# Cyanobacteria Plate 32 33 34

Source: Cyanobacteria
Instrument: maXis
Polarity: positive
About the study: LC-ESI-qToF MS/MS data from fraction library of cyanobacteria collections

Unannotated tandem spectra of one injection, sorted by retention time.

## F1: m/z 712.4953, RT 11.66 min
244.1034 = 2
263.1674 = 2
376.2492 = 4
383.1808 = 3
412.2487 = 5
413.2594 = 2
426.2077 = 3
444.2133 = 2
709.4744 = 3
712.4946 = 100

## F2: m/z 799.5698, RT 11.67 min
307.2657 = 8
309.2702 = 3
795.6072 = 7
796.5576 = 2
796.6221 = 4
797.5066 = 1
797.5612 = 2
797.6252 = 2
799.5704 = 100

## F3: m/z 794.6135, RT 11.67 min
135.1174 = 7
233.1878 = 19
234.1905 = 8
265.2149 = 7
277.2160 = 13
307.2623 = 100
308.2677 = 24
309.2711 = 9
792.7301 = 12
794.6159 = 61

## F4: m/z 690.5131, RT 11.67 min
135.1155 = 24
153.0557 = 14
155.0712 = 39
289.1812 = 14
291.1933 = 12
306.2149 = 13
308.1938 = 15
376.2457 = 28
687.4871 = 24
690.5133 = 100

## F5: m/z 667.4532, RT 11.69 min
105.0704 = 7
191.1013 = 10
253.1047 = 11
391.2451 = 5
439.2502 = 7
664.4634 = 10
664.5437 = 6
665.4589 = 5
667.4529 = 100

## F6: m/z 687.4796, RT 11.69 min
135.1152 = 10
153.1272 = 20
376.2470 = 12
437.3269 = 16
438.3269 = 15
517.3552 = 9
684.4557 = 9
685.4361 = 32
685.4990 = 100
687.4776 = 82

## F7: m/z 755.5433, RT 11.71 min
269.2482 = 4
277.2156 = 2
307.2663 = 2
308.2664 = 3
547.3215 = 2
751.5876 = 5
752.5314 = 2
752.5967 = 2
753.5603 = 3
755.5436 = 100

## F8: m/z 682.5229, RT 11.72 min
153.1260 = 16
281.2476 = 17
282.2501 = 8
405.2980 = 52
406.3062 = 9
437.3278 = 100
438.3293 = 21
495.2653 = 10
496.2679 = 10
663.4500 = 13

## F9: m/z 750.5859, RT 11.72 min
121.0977 = 7
137.0954 = 10
151.1466 = 7
192.0891 = 8
233.1915 = 20
277.2159 = 11
307.2634 = 92
308.2665 = 34
748.5535 = 14
750.5862 = 100

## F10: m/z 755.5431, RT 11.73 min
269.2462 = 7
270.2527 = 2
307.2571 = 2
308.2646 = 2
475.2923 = 1
687.4809 = 1
688.4727 = 1
751.5920 = 2
752.5928 = 2
755.5438 = 100

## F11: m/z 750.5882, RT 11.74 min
119.0837 = 7
159.1166 = 7
163.1107 = 8
165.1616 = 8
233.1876 = 12
277.2170 = 7
307.2631 = 100
308.2684 = 12
747.5408 = 11
750.5856 = 65

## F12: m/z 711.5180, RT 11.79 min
269.2465 = 19
373.2762 = 5
501.3588 = 9
707.5447 = 9
711.5172 = 100

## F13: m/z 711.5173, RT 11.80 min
269.2454 = 11
307.2608 = 4
308.2730 = 6
419.3074 = 4
501.3602 = 9
502.3545 = 4
708.4633 = 5
709.4617 = 5
709.5521 = 4
711.5169 = 100

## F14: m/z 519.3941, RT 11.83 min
107.0879 = 10
218.1150 = 16
247.1451 = 43
270.3168 = 9
516.4374 = 8
517.3182 = 7
517.4242 = 9
519.3921 = 100

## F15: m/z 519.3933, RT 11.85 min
136.1195 = 20
191.1752 = 11
218.1153 = 24
245.1254 = 20
247.1435 = 25
262.2516 = 11
270.3174 = 32
516.4352 = 14
517.3728 = 23
519.3926 = 100

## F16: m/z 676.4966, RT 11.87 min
135.1171 = 18
267.1436 = 11
289.1787 = 29
290.1832 = 17
323.1649 = 37
392.2241 = 20
393.2235 = 11
425.2583 = 11
673.5017 = 11
676.4969 = 100

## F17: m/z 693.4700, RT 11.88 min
163.0355 = 6
391.2506 = 6
465.2641 = 8
690.5055 = 8
691.5366 = 14
693.4710 = 100

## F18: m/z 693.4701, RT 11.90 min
141.0578 = 4
155.0681 = 3
391.2465 = 8
412.2441 = 4
413.3300 = 3
465.2619 = 8
466.2620 = 7
691.5098 = 5
691.5504 = 6
693.4708 = 100

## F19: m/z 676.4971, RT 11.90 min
135.1157 = 16
155.0692 = 34
243.1771 = 10
289.1791 = 40
323.1675 = 32
392.2251 = 33
424.2534 = 11
673.5021 = 20
674.4988 = 12
676.4985 = 100

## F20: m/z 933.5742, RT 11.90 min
518.2312 = 27
519.2366 = 14
520.2428 = 13
549.2475 = 22
577.2812 = 36
578.2917 = 12
604.2698 = 13
621.2757 = 12
636.2965 = 38
933.5734 = 100

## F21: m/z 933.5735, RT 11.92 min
518.2296 = 52
519.2354 = 21
520.2471 = 18
549.2473 = 20
577.2818 = 52
578.2851 = 33
605.2687 = 25
636.2941 = 43
637.3021 = 18
933.5743 = 100

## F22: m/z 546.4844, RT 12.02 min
207.1864 = 12
225.1833 = 12
271.2626 = 20
281.2081 = 16
477.4307 = 14
495.4401 = 24
510.4622 = 12
543.4031 = 16
543.4716 = 15
546.4833 = 100

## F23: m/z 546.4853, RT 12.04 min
123.1156 = 16
189.1618 = 31
271.2661 = 16
477.4255 = 16
495.4368 = 21
511.4655 = 22
543.3990 = 18
546.4846 = 100

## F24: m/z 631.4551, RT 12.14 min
153.1275 = 26
155.1456 = 15
283.2555 = 6
381.2982 = 18
461.3319 = 5
462.3244 = 5
629.3695 = 4
629.4371 = 10
629.4774 = 9
631.4557 = 100

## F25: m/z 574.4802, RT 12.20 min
571.4886 = 12
572.4164 = 5
572.4671 = 6
574.4800 = 100

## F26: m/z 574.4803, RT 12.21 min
140.0303 = 3
571.4924 = 2
572.5037 = 5
574.4805 = 100

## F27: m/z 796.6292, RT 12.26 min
147.0817 = 6
165.0922 = 5
233.1891 = 6
309.2789 = 100
310.2820 = 30
310.3267 = 5
311.2904 = 5
793.5979 = 4
796.6287 = 49

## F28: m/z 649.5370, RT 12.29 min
251.1954 = 5
517.4621 = 5
647.4681 = 10
647.5462 = 5
649.5383 = 100

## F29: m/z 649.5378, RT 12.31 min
97.0741 = 2
155.0682 = 2
215.0920 = 2
517.4565 = 2
646.5090 = 2
646.5485 = 2
649.5382 = 100

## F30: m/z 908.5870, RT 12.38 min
567.2618 = 18
575.2658 = 26
576.2701 = 49
626.2750 = 18
627.2814 = 44
628.2833 = 20
662.3052 = 22
904.5657 = 69
905.5766 = 100
906.5803 = 51
